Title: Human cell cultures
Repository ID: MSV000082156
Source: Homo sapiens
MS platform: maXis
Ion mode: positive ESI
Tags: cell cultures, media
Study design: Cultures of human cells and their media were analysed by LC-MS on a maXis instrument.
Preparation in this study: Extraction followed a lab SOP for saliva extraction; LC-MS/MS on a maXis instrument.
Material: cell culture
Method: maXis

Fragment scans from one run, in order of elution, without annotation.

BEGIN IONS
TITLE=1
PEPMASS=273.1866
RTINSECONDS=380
248.8964 100
END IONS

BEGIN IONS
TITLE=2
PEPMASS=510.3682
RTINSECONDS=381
95.0945 3
104.1109 13
151.0718 3
176.0796 3
184.0721 54
185.0859 2
186.0832 3
227.0474 4
258.1017 3
258.1267 3
285.1942 3
297.3064 2
309.3774 3
327.3016 3
331.7285 2
334.9929 3
338.7065 3
373.9391 2
377.1833 3
426.3187 3
433.2478 2
466.4734 4
475.2958 3
492.3608 3
492.3812 4
501.4208 4
508.4223 2
510.3611 100
END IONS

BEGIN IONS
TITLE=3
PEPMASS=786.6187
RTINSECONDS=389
120.1002 7
124.9983 7
184.0419 4
184.0764 100
185.0897 13
227.0576 5
243.1398 5
276.9464 5
312.2079 6
336.7782 4
353.1808 4
363.2040 5
379.7323 4
392.8419 4
430.2012 5
445.1862 4
472.9679 5
499.3212 4
562.9821 4
570.3367 7
626.3641 5
643.9925 5
663.6659 4
709.6046 4
728.9684 5
783.5154 4
784.5810 12
786.6144 28
END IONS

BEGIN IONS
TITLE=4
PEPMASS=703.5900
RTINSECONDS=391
88.0392 3
184.0735 100
185.0743 3
186.0149 3
241.1518 4
289.8817 3
291.0362 5
359.0345 4
374.6599 3
379.1971 3
413.1901 4
445.8715 5
483.4019 3
564.3430 4
614.6226 3
701.5246 6
END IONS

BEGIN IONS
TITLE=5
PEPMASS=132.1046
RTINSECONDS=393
86.0917 17
100.0124 18
111.0193 19
112.0259 19
114.9602 12
117.9601 11
132.1019 100
END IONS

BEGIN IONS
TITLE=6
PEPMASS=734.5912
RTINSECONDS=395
110.0659 3
184.0742 100
185.0767 17
313.1222 5
360.2133 6
367.1735 3
375.2078 5
382.2754 4
455.7448 4
485.7483 6
508.3505 4
519.9636 7
557.2153 5
580.1902 3
620.2310 4
638.3777 4
653.0184 6
674.0331 7
697.4335 5
705.7603 4
713.5793 5
731.5563 7
731.6791 3
732.1522 5
732.5419 8
732.5990 12
733.0293 5
END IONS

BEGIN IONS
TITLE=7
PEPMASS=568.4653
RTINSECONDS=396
89.0186 13
101.0590 46
104.1104 37
184.0768 37
198.9479 44
239.0707 38
321.1894 44
351.1699 33
368.3459 22
369.3661 50
394.3834 12
443.7401 22
450.2929 10
451.1091 40
454.7079 29
479.3329 6
503.9651 30
519.8665 39
520.8998 27
557.5798 45
566.4575 44
568.4634 100
END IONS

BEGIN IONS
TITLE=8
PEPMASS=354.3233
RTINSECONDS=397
131.0903 23
160.0496 20
184.0758 100
190.1767 21
199.0220 27
226.8777 22
265.2653 5
291.1091 14
308.2479 41
313.2793 21
315.8200 20
331.3096 42
332.3018 19
332.7356 14
349.3041 43
354.3263 79
END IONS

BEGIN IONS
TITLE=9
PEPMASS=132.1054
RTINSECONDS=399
86.0974 39
87.0953 16
88.0053 14
113.9661 15
132.1025 100
END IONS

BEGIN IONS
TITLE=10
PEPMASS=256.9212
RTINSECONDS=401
115.9653 36
116.9708 20
192.8778 12
197.1168 11
202.8815 16
207.8748 21
215.8820 8
223.2090 18
230.9247 5
233.9007 100
235.1589 11
243.1004 15
246.9179 20
253.8834 11
253.9314 21
END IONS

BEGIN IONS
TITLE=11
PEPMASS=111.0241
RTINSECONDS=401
88.0045 55
97.0108 100
98.9269 9
99.0132 36
109.0220 58
END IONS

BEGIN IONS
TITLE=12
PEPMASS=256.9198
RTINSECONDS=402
115.9629 19
127.9681 15
160.9486 15
169.1291 21
176.9980 17
192.8705 17
215.8766 16
215.8979 8
221.9147 19
223.1401 13
228.8947 17
233.9024 100
234.9247 22
235.8830 28
235.9150 17
251.9142 16
251.9747 5
252.0272 6
253.9145 23
END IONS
